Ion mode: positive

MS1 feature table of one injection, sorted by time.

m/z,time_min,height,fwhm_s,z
261.891,15.14,6.1e0,4,-
564.548,15.14,3.4e1,10,-
648.656,15.14,2.3e1,5,-
494.810,15.15,2.7e1,9,-
273.164,15.15,9.1e0,5,-
566.572,15.16,3.4e1,8,-
494.820,15.16,2.5e1,3,-
113.966,15.16,2.5e1,7,-
146.987,15.16,2.4e1,3,-
286.906,15.16,2.3e1,8,-
624.620,15.16,2.0e1,3,-
499.487,15.16,8.1e0,6,-
111.280,15.16,7.8e0,6,-
594.589,15.17,2.9e1,4,-
482.483,15.17,2.6e1,6,-
634.622,15.17,2.5e1,4,-
616.577,15.17,1.6e1,5,-
102.512,15.17,1.4e1,9,-
621.647,15.17,1.4e1,4,-
422.389,15.17,1.2e1,4,-
522.500,15.18,3.7e1,4,-
138.982,15.18,3.3e1,4,-
580.583,15.18,2.8e1,3,-
638.667,15.18,2.3e1,9,-
537.525,15.18,1.8e1,3,-
112.969,15.18,1.7e1,8,-
555.585,15.18,9.2e0,3,-
714.680,15.18,7.1e0,4,-
101.012,15.19,4.1e1,15,-
207.022,15.19,1.2e1,4,-
110.518,15.19,9.9e0,4,-
554.564,15.20,3.1e1,7,-
453.786,15.20,2.9e1,5,-
592.583,15.20,2.6e1,7,-
660.663,15.20,2.2e1,3,-
632.594,15.20,2.1e1,4,-
109.525,15.20,1.2e1,7,-
245.884,15.20,4.3e1,4,-
596.625,15.20,2.7e1,7,-
554.449,15.20,1.1e1,5,-
124.970,15.20,9.2e0,5,-
665.668,15.20,9.2e0,5,-
590.550,15.21,2.2e1,3,-
662.645,15.21,2.1e1,8,-
602.582,15.21,2.1e1,3,-
302.904,15.21,1.8e1,8,-
542.576,15.21,1.4e1,2,-
504.450,15.21,1.2e1,3,-
493.462,15.21,9.2e0,5,-
534.504,15.22,3.8e1,5,-
606.589,15.22,3.2e1,3,-
620.610,15.22,2.7e1,4,-
630.601,15.22,1.8e1,6,-
591.568,15.22,1.4e1,5,-
609.627,15.23,1.9e1,5,-
595.586,15.23,1.4e1,5,-
125.971,15.23,9.8e0,4,-
313.912,15.24,2.4e1,5,-
480.450,15.24,2.0e1,7,-
102.129,15.24,1.8e1,7,-
536.516,15.25,3.6e1,11,-
546.505,15.25,2.3e1,4,-
466.445,15.25,9.9e0,8,-
522.498,15.25,3.7e1,4,-
313.274,15.25,1.5e1,3,-
622.623,15.26,3.5e1,6,-
580.589,15.26,3.4e1,4,-
338.350,15.26,2.3e1,5,-
583.611,15.26,1.7e1,4,-
299.889,15.26,6.1e0,6,-
552.543,15.27,3.9e1,13,-
453.790,15.27,3.2e1,4,-
581.576,15.27,1.9e1,4,-
182.194,15.27,1.4e1,6,-
716.700,15.27,1.1e1,6,-
142.991,15.28,3.7e1,10,-
576.554,15.28,3.4e1,5,-
114.017,15.28,2.7e1,6,-
596.613,15.28,2.0e1,7,-
547.503,15.28,1.4e1,3,-
478.443,15.28,1.3e1,2,-
516.456,15.28,7.1e0,4,-
536.529,15.29,4.0e1,4,-
113.969,15.29,2.9e1,17,-
628.578,15.29,2.1e1,2,-
603.563,15.29,1.5e1,6,-
112.967,15.29,1.1e1,5,-
245.886,15.30,4.2e1,4,-
524.515,15.30,4.2e1,10,-
593.284,15.30,3.5e1,5,-
624.634,15.30,2.3e1,6,-
616.580,15.30,2.3e1,8,-
644.617,15.30,1.5e1,6,-
520.493,15.31,3.2e1,6,1
506.479,15.31,2.4e1,7,-
618.602,15.31,2.4e1,8,-
675.660,15.31,1.1e1,2,-
102.512,15.31,1.0e1,7,-
571.608,15.31,7.1e0,4,-
619.440,15.31,6.1e0,4,-
578.560,15.31,3.8e1,8,-
145.962,15.31,3.6e1,4,-
520.481,15.31,2.9e1,5,-
715.208,15.31,2.0e1,7,-
458.824,15.31,9.1e0,3,-
101.012,15.32,3.5e1,26,-
156.990,15.32,2.0e1,10,-
509.490,15.32,1.8e1,8,-
109.523,15.32,1.4e1,4,-
594.289,15.32,1.4e1,4,-
657.601,15.32,8.1e0,3,-
562.539,15.33,4.1e1,10,-
101.510,15.33,4.1e1,35,-
608.615,15.33,3.7e1,8,-
508.479,15.33,3.4e1,4,-
102.133,15.33,1.8e1,5,-
167.991,15.33,1.5e1,5,-
245.883,15.34,3.9e1,9,-
555.563,15.34,1.6e1,4,-
338.347,15.35,3.1e1,15,-
523.503,15.35,2.4e1,10,-
313.911,15.35,2.4e1,5,-
117.966,15.35,2.0e1,8,-
593.598,15.35,1.8e1,3,-
589.562,15.35,1.5e1,6,-
165.992,15.36,3.5e1,9,-
606.580,15.36,3.1e1,4,-
560.513,15.36,2.9e1,14,-
482.456,15.36,2.1e1,4,-
178.993,15.36,1.3e1,7,-
526.427,15.36,9.1e0,3,-
524.523,15.36,3.5e1,7,-
606.600,15.36,2.9e1,5,-
286.909,15.36,2.6e1,5,-
690.683,15.36,2.1e1,3,-
617.583,15.36,1.6e1,12,-
927.244,15.36,1.4e1,5,-
546.496,15.37,2.3e1,6,-
105.957,15.37,6.1e0,3,-
142.995,15.38,4.0e1,8,-
110.021,15.38,3.9e1,47,-
580.576,15.38,3.5e1,10,-
618.590,15.38,3.0e1,4,-
635.609,15.38,2.3e1,5,-
572.508,15.38,2.0e1,5,-
689.671,15.38,1.6e1,11,-
597.612,15.38,1.2e1,3,-
138.981,15.39,4.0e1,13,-
648.640,15.39,3.9e1,6,1
526.536,15.39,3.6e1,10,-
241.892,15.39,2.5e1,7,-
630.614,15.39,2.2e1,5,-
354.949,15.39,1.5e1,6,-
521.485,15.39,1.5e1,7,-
454.803,15.39,1.4e1,7,-
467.439,15.39,9.1e0,6,-
145.958,15.40,3.9e1,8,-
646.628,15.40,2.8e1,7,-
670.630,15.40,1.5e1,9,-
486.488,15.40,1.3e1,5,-
637.291,15.40,1.1e1,5,-
495.451,15.40,1.0e1,6,-
171.147,15.40,7.1e0,7,-
590.563,15.41,4.2e1,8,-
453.791,15.41,3.3e1,4,-
676.673,15.41,2.5e1,5,-
549.522,15.41,2.2e1,15,-
530.480,15.41,1.7e1,3,-
402.830,15.41,1.1e1,4,-
602.560,15.42,2.8e1,11,-
553.553,15.42,2.7e1,9,-
102.093,15.42,1.3e1,6,-
647.622,15.42,1.1e1,7,-
510.498,15.42,3.7e1,6,-
498.505,15.42,2.7e1,13,-
650.652,15.42,2.5e1,10,-
574.544,15.42,2.5e1,4,-
167.994,15.42,1.7e1,5,-
613.553,15.42,1.4e1,4,-
579.588,15.43,2.8e1,4,-
102.130,15.43,2.1e1,11,-
710.654,15.43,1.3e1,4,-
457.333,15.43,9.1e0,6,-
634.621,15.44,4.3e1,5,-
540.546,15.44,3.9e1,17,-
620.614,15.44,3.4e1,7,-
512.516,15.44,3.1e1,6,-
595.593,15.44,2.5e1,11,-
302.901,15.44,1.9e1,5,-
256.919,15.44,1.9e1,5,-
570.593,15.44,1.3e1,4,-
483.482,15.44,9.1e0,5,-
655.699,15.44,8.1e0,5,-
508.484,15.45,3.8e1,4,-
632.611,15.45,2.6e1,3,-
539.539,15.45,2.1e1,4,-
605.587,15.45,2.0e1,6,-
530.450,15.45,1.0e1,8,-
113.113,15.45,8.3e0,4,-
548.517,15.46,4.4e1,5,-
